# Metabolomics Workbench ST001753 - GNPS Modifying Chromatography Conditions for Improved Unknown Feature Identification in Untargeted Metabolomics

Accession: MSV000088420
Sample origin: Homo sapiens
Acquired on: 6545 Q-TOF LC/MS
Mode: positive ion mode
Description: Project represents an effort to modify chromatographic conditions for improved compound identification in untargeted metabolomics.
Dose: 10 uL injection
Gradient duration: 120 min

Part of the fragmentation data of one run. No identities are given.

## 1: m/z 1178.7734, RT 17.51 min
226.9152:340 362.8820:250 430.8843:149 566.8722:212 702.8437:227 770.8328:576 770.9080:175 838.8237:686 906.8208:999 940.8057:187 974.8183:388 1008.8130:262 1042.8112:571 1110.7974:555

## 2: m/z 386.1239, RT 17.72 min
83.0521:262 109.0309:148 112.0871:940 124.9798:284 137.0879:636 143.9081:999 143.9576:188 146.9674:695 160.0183:674 169.0727:534 192.0655:196 297.1342:194 339.2957:319 368.0796:339

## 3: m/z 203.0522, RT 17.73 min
41.0634:84 58.0345:124 70.9953:21 71.0198:587 71.0457:31 100.0453:999 100.9704:286 112.0759:998 112.1155:44 118.0321:565 118.0639:48 142.1206:139

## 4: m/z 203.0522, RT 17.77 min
58.0394:612 88.0425:999 88.0748:82 89.0490:569 91.0223:787 100.0405:150 100.0789:629 100.1116:44 159.8464:47 186.8426:35

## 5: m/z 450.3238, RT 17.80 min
184.0620:228 234.0803:22 358.2956:37 360.2881:999 360.3800:23 360.4344:73 376.2804:147 382.0174:60 404.2788:144 414.2744:86 422.0488:42

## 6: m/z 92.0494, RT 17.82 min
51.9917:102 65.0105:232 65.0336:21 66.0052:999

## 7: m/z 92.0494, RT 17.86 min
42.0181:71 51.9923:156 65.0100:281 66.0051:999 66.0376:23

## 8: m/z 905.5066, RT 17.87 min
95.0532:461 286.9308:510 312.0034:297 355.0329:278 362.8857:128 498.8518:335 551.4262:130 624.7831:527 628.4418:125 628.5183:999 709.9135:183 759.0156:230 837.6030:194 837.6693:380

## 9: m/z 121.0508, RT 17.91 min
77.0092:201 78.0118:303 91.0230:346 92.0251:246 93.0125:135 94.0417:49 103.0216:165 104.0261:999 104.0667:30 104.0862:22 106.0337:86 121.0505:609

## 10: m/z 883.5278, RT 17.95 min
282.9959:424 311.9673:715 312.9905:342 339.2545:260 356.0242:114 495.1986:380 610.8430:302 617.6281:82 623.4782:259 624.4617:174 680.1523:280 748.2108:450 828.8564:149 883.5281:999

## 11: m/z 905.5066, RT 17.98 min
97.0169:723 157.0856:88 182.0436:739 271.2281:97 282.9840:325 341.2761:200 345.1937:151 397.0929:239 627.5112:197 628.5158:999 633.8905:154 645.4530:224 743.4462:246 835.6569:114

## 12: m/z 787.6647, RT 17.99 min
60.0546:108 124.9642:75 184.0370:999 312.0041:127 345.0988:39 350.2296:26 363.0925:110 379.9937:54 407.2836:37 447.9777:45 449.2686:62 515.9749:41 531.2973:28 717.7000:30

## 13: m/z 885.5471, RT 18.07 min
141.0171:68 232.1355:164 243.1731:136 269.1900:143 282.9817:199 439.3051:144 447.2957:140 461.2932:203 461.3251:390 499.9821:303 550.1552:113 625.4926:345 689.0061:86 885.5432:999

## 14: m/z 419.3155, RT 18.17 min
43.0283:25 57.0444:249 71.0585:601 85.0727:452 85.1086:27 148.9896:999 149.0290:47 196.0248:74 196.0392:48 283.0229:106 345.1304:27

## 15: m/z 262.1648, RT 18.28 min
84.9986:999 85.0451:21 144.0673:217 144.0951:34 145.0130:166 162.1603:35 262.1627:40

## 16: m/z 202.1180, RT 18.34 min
57.0187:45 57.0264:30 58.0358:197 58.0651:22 70.0369:999 70.0680:35 71.0316:699 86.0657:179 86.0839:26 88.0459:326 88.0850:26 100.0768:254 128.0666:134 142.1249:271

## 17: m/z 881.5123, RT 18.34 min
98.0627:161 99.0475:278 491.0496:147 599.4713:170 602.0679:288 604.5137:288 608.8535:221 611.4125:536 621.4631:281 714.5284:202 777.1194:183 783.5463:145 878.0367:148 881.5142:999

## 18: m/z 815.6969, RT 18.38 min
133.0507:170 184.0381:966 185.0433:77 236.0898:34 426.3034:51 465.0744:51 553.0945:64 584.1539:44 630.5292:118 753.9433:160 797.6965:45 806.3557:33 815.6967:999

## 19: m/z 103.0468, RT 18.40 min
42.9938:265 50.9975:213 57.0065:122 58.0388:21 62.9938:31 74.9936:50 77.0092:999 84.9957:28

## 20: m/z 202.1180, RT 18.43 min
57.0160:27 69.0049:88 70.0372:698 71.0309:999 71.0691:33 89.0071:40 114.9867:179 115.0011:98 134.0610:249 142.1233:751 142.1660:25

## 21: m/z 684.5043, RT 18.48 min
103.0403:698 184.0359:527 396.0273:271 397.1874:194 413.1818:694 413.2383:93 413.2717:40 429.0517:573 480.1342:109 489.1449:52 521.3300:505 587.9160:74 610.3154:999 681.3755:35

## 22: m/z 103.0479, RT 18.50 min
42.9938:255 50.9971:171 57.0069:89 58.0388:29 60.0481:20 60.9987:21 77.0088:999 84.9983:39

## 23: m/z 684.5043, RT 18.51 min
136.0835:71 144.0670:999 144.1032:121 252.0001:522 285.2023:680 408.1962:682 465.2341:79 496.2278:339 551.4749:115 616.3379:278 667.5114:338

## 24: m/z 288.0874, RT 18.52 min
67.0257:369 67.0410:95 67.0524:47 168.0285:999 168.0794:21 245.0399:50

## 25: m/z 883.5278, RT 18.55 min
59.0267:232 117.0534:332 184.0526:900 282.9831:131 369.2042:999 415.1881:224 475.3831:642 623.4708:611 662.8833:223 693.2294:409 783.4785:317 813.7834:166 815.7068:344 837.1617:131

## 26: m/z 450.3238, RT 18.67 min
64.9503:205 64.9888:10 142.0867:72 142.1115:15 146.0505:153 184.0548:66 294.0966:28 310.0398:71 359.2966:21 360.2935:468 360.3498:23 361.0761:12 363.3378:44 450.3207:999

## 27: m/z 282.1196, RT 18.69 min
43.0297:386 57.0431:656 58.0466:85 71.0571:357 72.0524:132 72.0599:121 81.0390:603 85.0697:196 86.0729:134 109.0325:133 110.0381:90 121.0697:39 133.0166:47 150.0425:999

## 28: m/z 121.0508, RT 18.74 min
42.0110:81 43.0154:56 64.9001:30 77.0089:196 78.0124:350 92.0265:94 93.0144:35 93.0317:43 94.0094:197 94.0398:62 103.0218:143 104.0257:999 119.0363:33 121.0513:231

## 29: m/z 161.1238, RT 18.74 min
41.0152:169 42.9939:813 44.0252:231 58.0387:89 59.0418:59 60.0539:999 72.0521:910 84.9991:623 86.0288:84 88.0450:94 89.0469:70 102.0597:636 103.0081:887 116.0366:226

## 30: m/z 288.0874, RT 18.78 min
84.0501:339 84.0725:35 141.0134:999 141.0455:107 141.0677:32 179.0175:23 189.0228:85 242.1142:405 270.0300:356

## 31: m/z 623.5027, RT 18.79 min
59.0354:475 79.0227:999 132.0695:481 133.0258:605 176.0317:590 292.1943:758 293.1343:294 313.2332:525 313.2705:204 340.3204:252 357.2815:253 361.9279:246 402.2717:405 606.5663:273

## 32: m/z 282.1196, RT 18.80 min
43.0302:858 44.0327:108 57.0435:628 58.0471:275 71.0573:724 72.0601:273 81.0393:468 82.0430:210 86.0733:104 109.0241:149 123.0828:92 127.0430:135 150.0428:999 222.0886:66

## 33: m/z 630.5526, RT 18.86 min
71.0567:999 81.0378:396 93.0402:963 107.0526:799 123.0830:866 145.0881:713 163.1173:598 185.0929:648 188.0334:515 219.1387:416 289.2141:400 290.1259:330 341.2652:446 343.2481:370

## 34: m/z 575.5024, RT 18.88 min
43.0307:278 57.0430:999 69.0402:550 71.0561:371 81.0388:433 95.0528:368 97.0696:938 199.0945:691 205.1567:444 218.8766:383 237.1856:328 239.1978:699 297.2377:445 312.0114:327

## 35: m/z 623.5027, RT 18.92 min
45.0084:999 59.0339:992 81.0404:175 221.0985:334 225.1966:167 243.1076:672 243.7258:87 269.2296:484 291.1518:280 309.1586:602 539.2504:139 553.1417:197 577.7897:141 606.7180:283

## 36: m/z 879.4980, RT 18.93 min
86.0649:938 123.0105:815 262.1787:139 482.1676:218 523.2826:44 578.4954:164 602.4992:633 602.5693:82 616.9542:159 624.1402:391 692.9470:319 726.5463:369 861.5971:63 879.4980:999

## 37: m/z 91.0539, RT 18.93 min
41.0155:226 50.9976:165 51.0107:35 62.9962:56 65.0107:999 65.0504:25 91.0577:44

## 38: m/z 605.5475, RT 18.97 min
43.0309:724 57.0427:722 67.0264:999 68.0295:579 71.0568:429 85.0345:683 95.0531:379 111.0807:401 147.0796:446 184.0597:433 193.0511:285 251.1495:358 265.2192:435 285.2056:479

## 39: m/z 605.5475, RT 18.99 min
57.0438:641 67.0237:262 69.0402:550 71.0574:999 85.0708:609 95.0541:426 97.0688:343 109.0699:846 154.9748:389 179.1438:254 186.0483:329 270.2126:222 314.0714:195 321.2402:287

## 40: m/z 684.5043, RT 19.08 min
46.0393:515 77.9935:134 87.0090:519 89.0310:370 98.0588:999 98.0823:220 312.1183:850 312.1544:131 322.1337:408 409.3307:192 424.1149:996 425.2870:556 667.0916:147 667.4356:394

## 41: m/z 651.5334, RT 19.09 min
57.0441:999 59.0204:360 67.0264:915 83.0563:536 91.0234:462 93.0362:410 97.0684:536 109.0685:690 123.0824:340 127.1136:461 132.9537:304 185.0928:235 187.0764:390 234.1391:355

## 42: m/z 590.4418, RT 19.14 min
43.0272:28 71.0572:211 85.0707:191 120.0468:287 127.1155:110 132.0664:25 155.0344:70 166.0512:999 184.0474:24 338.0027:32 435.1810:30 454.0968:32 510.3134:32 573.3661:31

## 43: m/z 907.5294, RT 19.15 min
263.0899:21 282.9245:24 282.9810:78 286.9448:53 603.5078:32 617.0664:16 625.5007:80 628.5169:26 629.3003:16 629.5212:94 630.5226:125 647.4874:126 784.9659:14 907.5276:999

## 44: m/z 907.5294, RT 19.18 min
86.0735:32 270.1858:59 282.9816:124 286.9549:69 288.2052:38 501.1702:62 603.5128:34 627.5136:52 628.5172:68 629.5244:157 630.5228:218 647.4761:45 862.7405:28 907.5247:999

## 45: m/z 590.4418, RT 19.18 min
59.0332:35 71.0558:291 81.0390:62 85.0700:137 120.0466:281 127.1144:161 155.0325:115 166.0513:999 166.1071:36 167.0477:41 214.7658:40 234.1381:34 281.1747:55 320.2285:39

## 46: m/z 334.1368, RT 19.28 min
111.0105:104 119.0481:144 120.0550:192 120.0702:49 139.8904:25 224.0458:110 230.0808:272 244.0464:49 317.0225:288 317.0739:999 317.8342:42 318.0145:35

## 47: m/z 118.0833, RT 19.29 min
44.0254:299 46.0406:61 58.0390:890 59.0463:999 59.0751:35 65.0099:92 72.0522:217 74.0676:153 86.0636:45 91.0237:796 91.0653:22 100.0796:100 102.0199:78

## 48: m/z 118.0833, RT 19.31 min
44.0251:542 45.0101:131 46.0396:91 58.0391:999 59.0466:659 65.0102:78 72.0523:298 74.0674:240 86.0671:99 90.0160:41 91.0240:363 92.0273:118 100.0794:155 118.0873:275

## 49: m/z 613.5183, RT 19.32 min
59.0338:160 119.0531:345 123.0836:212 137.0955:120 171.0825:196 184.0605:139 189.0872:227 203.1459:320 235.2027:133 249.0251:122 253.2195:129 265.0023:122 327.2540:999 381.2598:266

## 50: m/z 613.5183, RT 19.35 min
65.0104:204 83.0568:579 109.0701:315 113.0262:330 163.1090:150 209.1117:226 271.2252:214 284.2240:155 327.2227:344 327.2566:999 351.9303:233 426.0677:165 497.0766:414 555.0197:244

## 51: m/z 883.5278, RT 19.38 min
108.0555:36 202.9970:74 282.9830:290 283.9893:84 313.2397:174 367.2302:62 499.2246:48 605.5114:54 606.5223:32 622.4629:36 623.3937:32 623.4797:420 624.4243:85 883.5229:999

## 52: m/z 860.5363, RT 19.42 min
81.0381:54 108.9949:28 184.0587:32 190.1324:58 242.1564:32 270.1911:34 313.2398:57 314.2361:60 344.2332:44 482.1848:38 556.2711:57 599.4783:221 600.4835:999 860.5286:101

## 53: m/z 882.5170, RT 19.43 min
107.0518:23 116.0465:47 148.9545:46 227.1634:48 282.9811:117 283.9860:40 313.2375:22 470.0964:26 596.2697:20 600.4665:29 605.5160:26 621.4593:18 622.4608:110 882.5133:999

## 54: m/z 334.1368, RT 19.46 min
45.0092:133 45.0207:30 92.0264:93 100.0437:28 180.9756:54 262.0497:46 272.0880:66 289.0767:154 292.0406:107 305.9685:58 317.0316:97 317.0759:999 317.1476:27 318.2438:33

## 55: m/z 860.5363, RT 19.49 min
85.0343:136 161.0973:69 283.1116:106 287.1960:65 314.2356:85 343.2234:79 435.3441:34 436.0842:30 592.1095:48 599.4794:160 600.4183:38 600.4827:999 601.5067:44 860.5311:251

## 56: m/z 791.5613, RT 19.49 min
71.0581:93 88.0051:134 109.0673:97 227.1609:65 352.2547:30 353.2534:54 419.2782:45 421.0503:44 508.2744:59 605.5249:192 606.5301:999 615.9193:82 656.0663:30 723.5236:78

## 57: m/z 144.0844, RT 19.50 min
57.0050:132 58.0378:531 84.0104:207 84.0476:471 84.9939:134 90.0150:185 91.0244:372 101.0055:153 103.0238:256 115.0210:287 116.0143:444 117.0365:999 128.0149:134 128.0551:102

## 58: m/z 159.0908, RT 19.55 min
41.0130:29 65.0096:72 71.0337:157 105.0377:75 106.0327:118 115.0206:226 116.0991:52 118.0309:84 119.0402:83 130.0303:343 131.0269:122 132.0462:999 141.0379:71 142.0287:237

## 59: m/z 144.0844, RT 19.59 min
57.0061:285 58.0387:173 72.0484:185 77.0080:85 84.0480:343 84.9959:147 89.0043:415 98.0622:94 98.9733:94 115.0223:363 116.0142:140 117.0365:999 118.0308:183 127.0218:475

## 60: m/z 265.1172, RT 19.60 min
42.9929:385 89.0237:661 89.0434:91 121.0680:999

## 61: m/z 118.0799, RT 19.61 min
44.0251:271 45.0089:316 46.0395:38 56.0224:25 58.0386:873 58.0736:29 59.0459:560 65.0100:78 70.0355:38 72.0520:221 74.0673:175 89.0051:78 91.0232:999 100.0793:115

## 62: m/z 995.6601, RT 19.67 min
291.2174:24 341.2700:31 447.3145:21 603.4092:38 603.5114:247 604.4189:41 604.5165:999 605.5250:105 995.6580:27

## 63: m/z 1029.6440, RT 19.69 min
166.0516:108 603.5136:544 604.5158:999 605.5339:30 864.5549:30 929.9150:21

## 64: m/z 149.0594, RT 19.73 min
50.9975:59 65.0116:142 77.0093:473 79.0247:625 91.0228:144 93.0017:104 93.0379:161 102.0133:31 102.8972:29 103.0218:999 107.0156:28 121.0313:25 121.0520:24

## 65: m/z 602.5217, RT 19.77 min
57.0428:390 67.0250:992 70.0430:556 81.0394:999 85.0699:474 93.0360:554 99.0833:411 109.0687:827 137.0990:632 147.0848:675 163.1135:378 177.1291:542 263.1799:445 435.1110:364

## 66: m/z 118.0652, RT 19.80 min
44.0254:240 55.0285:79 58.0386:512 59.0459:424 65.0106:57 72.0524:127 74.0677:40 77.0005:41 86.0657:25 89.0141:23 91.0234:999

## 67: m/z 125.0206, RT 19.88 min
41.0138:450 42.9925:182 56.0224:188 57.0431:533 57.0662:25 109.0436:999 109.0885:47 110.0461:508 110.1033:22

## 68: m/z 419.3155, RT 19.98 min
57.0430:899 57.0762:22 59.0311:111 71.0572:808 71.0957:23 85.0699:637 148.9883:999 149.0333:34 197.0380:21 249.0183:60 329.2224:30 349.0912:51 401.1284:62 402.8952:34

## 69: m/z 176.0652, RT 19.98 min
42.9937:291 43.9967:654 117.0144:999 117.0501:56

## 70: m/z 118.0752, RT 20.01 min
44.0254:426 45.0093:243 46.0405:22 55.0293:26 58.0383:999 59.0229:67 59.0458:868 65.0125:87 72.0522:328 86.0645:26 91.0239:694 100.0807:189 100.1027:50 103.0301:65

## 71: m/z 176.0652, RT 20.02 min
60.0567:340 71.0208:999 71.0491:54 99.0117:782 117.0177:521 130.0424:94 133.0129:993 133.0450:77

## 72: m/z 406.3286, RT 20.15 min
113.0960:33 184.0909:33 249.0628:55 314.1033:64 360.2938:125 360.3233:999 406.3286:661

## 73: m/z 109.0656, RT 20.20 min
41.0389:999 41.0662:50 65.0373:717 65.0586:71 66.0459:48 79.0502:471 81.0414:332 81.0677:439 92.0506:269

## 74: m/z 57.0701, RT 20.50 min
42.0345:999

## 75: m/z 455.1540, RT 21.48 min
100.0745:88 113.0583:164 125.0586:239 184.0746:167 189.1275:107 217.0439:46 220.1670:36 279.0349:176 312.0794:71 394.2372:87 421.1762:188 437.1339:69 437.3416:117 455.1565:999

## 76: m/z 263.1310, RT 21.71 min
93.0685:999 93.1235:57 159.1133:207 199.0546:227 245.0355:257 245.0714:36

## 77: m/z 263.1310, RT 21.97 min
111.0685:893 218.1166:999 245.0943:892 245.1483:56

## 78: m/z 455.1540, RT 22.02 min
141.1304:93 163.0963:103 176.0053:54 179.0772:148 195.0944:153 229.1409:175 278.1629:52 279.1738:89 335.1362:119 337.2372:104 437.1316:74 437.1624:84 438.1198:57 455.1547:999

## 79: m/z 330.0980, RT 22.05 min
86.0988:23 129.0538:128 134.0916:239 157.1681:91 191.0875:106 191.1390:7 194.0227:67 210.0614:87 232.2010:49 283.0023:85 312.0757:34 330.0959:999

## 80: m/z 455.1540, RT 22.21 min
71.0852:799 123.1150:132 182.0644:221 236.0977:99 281.1330:103 317.2066:208 337.2553:413 339.1346:126 368.2276:380 413.1129:347 419.1224:65 421.1743:319 430.2784:42 455.1505:999

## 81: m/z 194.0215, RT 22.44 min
70.1608:125 86.0624:455 135.0430:999 135.0904:60

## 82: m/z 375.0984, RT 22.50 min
132.0512:415 220.0962:892 255.2332:371 283.2829:999 283.3340:61 294.1092:393

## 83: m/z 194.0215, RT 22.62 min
59.0728:748 95.0478:157 95.0613:42 135.0433:999 135.0910:59 137.0626:379 137.0728:264 137.1089:42 138.0530:186 138.0913:554 138.1248:62 148.1045:433 149.1077:349 164.0857:199

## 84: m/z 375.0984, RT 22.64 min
109.0996:302 109.1460:16 202.0251:225 245.1860:68 255.2260:77 256.2180:130 276.1338:296 276.2015:12 283.1514:139 339.1695:47 357.2809:18 375.0990:999

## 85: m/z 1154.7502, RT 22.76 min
196.0215:184 196.0626:19 263.1394:36 558.3679:85 958.6571:25 1005.3726:36 1006.2209:130 1052.7604:68 1052.8187:19 1110.5680:27 1132.3781:83 1132.4333:30 1150.3937:29 1154.7502:999

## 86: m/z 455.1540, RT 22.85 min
100.1116:100 123.0403:16 177.1396:138 190.0375:98 239.1032:34 249.1088:164 249.1528:27 387.1200:52 421.1848:106 437.1381:106 437.1966:20 437.2915:120 437.3523:9 455.1494:999

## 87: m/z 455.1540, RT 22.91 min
117.0723:94 132.9884:68 140.0724:31 194.0141:80 194.0414:23 297.1281:42 329.0931:78 341.1205:19 396.1965:17 403.1509:112 404.1274:36 437.3096:40 437.8792:29 455.1490:999

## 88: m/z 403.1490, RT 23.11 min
58.0667:100 97.1006:58 100.9649:61 120.9658:35 139.0730:41 181.0806:19 197.0782:64 229.0393:28 265.1162:37 283.2621:143 284.2699:18 359.1634:43 361.0978:36 403.1498:999

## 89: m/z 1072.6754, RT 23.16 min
699.2118:5 739.1561:6 784.1467:24 803.9440:23 831.7682:27 877.4044:101 956.8938:42 968.4771:96 984.7295:37 988.0672:34 1005.0931:25 1005.1660:7 1040.9043:25 1072.6718:999

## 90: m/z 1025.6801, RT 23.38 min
264.2448:232 264.2595:232 517.1211:395 520.5093:423 521.5128:999 538.5182:652 539.5220:733 575.2059:262 646.2917:213 701.5715:305 844.5990:376 845.6048:231 944.9054:225 1007.6687:685

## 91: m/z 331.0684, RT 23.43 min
40.9622:57 111.0456:33 126.1261:91 126.1405:32 160.0345:999 181.0869:27 194.0211:626 195.0295:45 227.0999:37 263.1249:29 271.1281:76 277.1943:98 295.0536:67 313.0678:39
